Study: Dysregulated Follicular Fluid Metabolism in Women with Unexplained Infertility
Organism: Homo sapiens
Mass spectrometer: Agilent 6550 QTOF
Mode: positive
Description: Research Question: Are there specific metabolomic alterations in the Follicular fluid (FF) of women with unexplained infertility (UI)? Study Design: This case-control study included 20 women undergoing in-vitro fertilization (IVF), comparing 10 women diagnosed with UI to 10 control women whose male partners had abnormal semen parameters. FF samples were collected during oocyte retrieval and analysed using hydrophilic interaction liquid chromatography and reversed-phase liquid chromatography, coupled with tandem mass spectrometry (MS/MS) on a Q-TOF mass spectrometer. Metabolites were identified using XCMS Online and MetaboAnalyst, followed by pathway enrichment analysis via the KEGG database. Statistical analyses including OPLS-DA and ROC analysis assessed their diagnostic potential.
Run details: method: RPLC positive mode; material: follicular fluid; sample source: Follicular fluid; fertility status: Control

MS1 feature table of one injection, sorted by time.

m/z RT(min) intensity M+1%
476.2539 5.94 2.9e3 -
183.1712 5.94 2.7e3 -
407.2198 6.01 1.7e4 -
181.1196 6.01 1.6e4 -
369.2420 6.01 1.5e4 -
105.0321 6.01 1.4e4 -
295.1862 6.01 1.4e4 23
324.1408 6.01 1.2e4 -
124.1112 6.01 8.3e3 -
338.2276 6.01 8.0e3 -
319.1822 6.01 7.2e3 -
191.0826 6.01 6.2e3 -
302.1605 6.01 5.9e3 -
251.1611 6.01 5.7e3 -
193.1202 6.01 5.1e3 -
221.1504 6.01 4.8e3 -
211.0728 6.01 3.4e3 -
286.2326 6.01 3.3e3 -
353.0535 6.01 3.3e3 -
375.2300 6.01 3.2e3 -
291.1540 6.01 3.1e3 -
536.2055 6.01 2.7e3 -
400.2522 6.05 1.5e4 -
275.1966 6.05 1.3e4 23
202.2133 6.05 7.3e3 -
165.0670 6.05 7.1e3 -
125.0942 6.05 6.9e3 -
223.1658 6.05 6.8e3 -
527.3621 6.05 6.1e3 -
489.3099 6.05 4.3e3 -
247.1395 6.05 3.4e3 -
233.1493 6.05 3.3e3 -
665.3693 6.05 2.9e3 -
269.2039 6.12 1.2e4 -
400.2832 6.12 9.0e3 32
269.1702 6.12 8.0e3 -
179.1398 6.12 7.2e3 -
544.3259 6.12 6.6e3 -
228.1745 6.12 6.1e3 -
160.1667 6.12 4.9e3 -
263.1589 6.12 4.7e3 -
523.2694 6.12 4.3e3 -
326.1928 6.12 3.5e3 -
409.2144 6.12 3.5e3 -
217.1193 6.12 3.1e3 -
341.2211 6.12 3.1e3 -
127.1099 6.12 3.0e3 -
154.1216 6.12 3.0e3 -
255.1908 6.17 1.3e4 -
384.2863 6.17 1.2e4 -
399.2537 6.17 1.2e4 -
225.1457 6.17 1.0e4 -
376.0960 6.17 9.6e3 -
331.0388 6.17 9.4e3 -
414.2672 6.17 9.1e3 -
353.0207 6.17 8.2e3 -
284.9977 6.17 6.9e3 -
383.2561 6.17 5.4e3 -
219.1338 6.17 4.2e3 -
442.3095 6.17 4.2e3 -
401.1540 6.17 4.1e3 -
143.9967 6.17 4.0e3 -
158.0946 6.17 4.0e3 -
327.2022 6.17 3.5e3 -
328.2075 6.17 3.1e3 -
344.2350 6.17 3.1e3 -
136.1103 6.21 1.6e4 -
643.3727 6.21 7.4e3 -
267.1906 6.21 7.3e3 -
149.1055 6.21 5.5e3 -
227.1972 6.21 4.9e3 -
156.1357 6.21 4.6e3 -
503.3138 6.21 4.1e3 -
191.1762 6.21 4.1e3 -
513.2332 6.21 4.0e3 -
349.1923 6.21 3.8e3 -
434.3023 6.21 3.7e3 -
268.1913 6.21 3.0e3 -
112.1106 6.27 1.6e4 -
293.1049 6.27 1.0e4 -
413.2687 6.27 9.9e3 -
237.1811 6.27 8.9e3 -
265.1034 6.27 7.0e3 -
138.1259 6.27 6.9e3 -
502.2972 6.27 6.6e3 -
191.1405 6.27 6.3e3 -
278.6840 6.27 4.6e3 -
300.2474 6.27 4.1e3 -
247.1648 6.27 3.9e3 -
202.1044 6.27 3.5e3 -
666.3817 6.27 2.9e3 -
349.2273 6.27 2.6e3 -
446.2919 6.32 1.6e4 -
469.3207 6.32 1.1e4 38
385.1593 6.32 9.2e3 32
435.3268 6.32 9.1e3 -
451.2458 6.32 8.9e3 -
403.1701 6.32 8.3e3 -
429.1857 6.32 8.0e3 34
181.1559 6.32 7.9e3 -
262.2338 6.32 7.7e3 -
371.2707 6.32 6.8e3 -
193.1340 6.32 6.1e3 -
362.2484 6.32 6.0e3 -
296.2132 6.32 5.7e3 -
441.1367 6.32 5.2e3 -
227.1725 6.32 4.8e3 -
301.0710 6.32 4.5e3 -
311.2147 6.32 4.1e3 -
371.1915 6.32 3.5e3 -
583.3146 6.32 3.4e3 -
201.1240 6.32 3.3e3 -
493.2656 6.39 1.3e4 -
443.2833 6.39 1.1e4 -
588.3520 6.39 8.3e3 -
362.7542 6.39 7.6e3 63
357.2547 6.39 6.5e3 -
469.1765 6.39 5.1e3 -
564.3033 6.39 5.0e3 -
307.1855 6.39 5.0e3 -
377.1880 6.39 4.9e3 -
203.1397 6.39 4.8e3 -
163.1455 6.39 4.3e3 -
413.1319 6.39 4.1e3 -
205.1553 6.39 4.0e3 -
336.2148 6.39 4.0e3 -
420.1967 6.39 3.8e3 -
341.2436 6.39 3.5e3 -
199.1666 6.39 3.4e3 -
620.2924 6.39 3.3e3 -
499.2917 6.39 2.9e3 -
768.5280 6.43 1.6e4 43
376.2797 6.43 1.5e4 27
253.1902 6.43 1.5e4 22
661.4383 6.43 1.5e4 47
465.2613 6.43 1.3e4 -
150.1257 6.43 1.1e4 -
473.2150 6.43 1.1e4 -
449.2642 6.43 9.7e3 -
256.8469 6.43 7.7e3 -
458.2897 6.43 7.1e3 -
521.2839 6.43 6.2e3 -
182.1873 6.43 6.1e3 -
150.1001 6.43 6.0e3 -
257.1888 6.43 6.0e3 -
405.2185 6.43 5.9e3 -
283.1835 6.43 5.4e3 -
485.3074 6.43 5.0e3 -
226.2134 6.43 4.9e3 -
411.2483 6.43 4.6e3 -
523.2801 6.43 4.6e3 -
251.1701 6.43 4.4e3 -
457.2383 6.43 3.8e3 -
186.2185 6.43 3.8e3 -
199.1449 6.43 3.7e3 -
323.2161 6.43 3.7e3 -
239.0489 6.43 3.6e3 -
197.1282 6.43 3.5e3 -
365.2185 6.43 3.3e3 -
378.2932 6.43 3.2e3 -
270.1928 6.43 2.8e3 -
374.2839 6.43 2.8e3 -
229.1518 6.43 2.6e3 -
386.2830 6.48 1.6e4 -
138.0894 6.48 1.2e4 -
255.1574 6.48 9.7e3 -
350.2009 6.48 8.0e3 -
531.3928 6.48 7.3e3 -
291.1913 6.48 7.2e3 -
211.1652 6.48 7.0e3 -
219.1462 6.48 6.8e3 -
217.1576 6.48 5.3e3 -
363.2079 6.48 5.2e3 -
170.1514 6.48 5.0e3 -
360.2685 6.48 5.0e3 -
373.1729 6.48 4.8e3 -
458.3252 6.48 4.6e3 -
251.1950 6.48 4.5e3 -
183.1133 6.48 3.2e3 -
303.1916 6.48 3.2e3 -
281.2066 6.48 3.1e3 -
239.1966 6.48 2.8e3 -
479.2772 6.53 1.1e4 -
434.7747 6.53 9.1e3 60
622.3080 6.53 8.6e3 36
457.2949 6.53 5.9e3 -
337.2257 6.53 4.0e3 -
574.2790 6.53 3.6e3 -
564.2367 6.53 3.4e3 -
710.4081 6.53 3.2e3 -
233.1523 6.53 3.1e3 -
321.1990 6.53 2.9e3 -
442.3311 6.58 1.2e4 -
567.3562 6.58 1.1e4 38
182.1515 6.58 1.1e4 -
326.0807 6.58 1.1e4 -
428.2818 6.58 1.0e4 -
490.3170 6.58 9.0e3 -
358.2558 6.58 8.2e3 -
195.1717 6.58 6.3e3 -
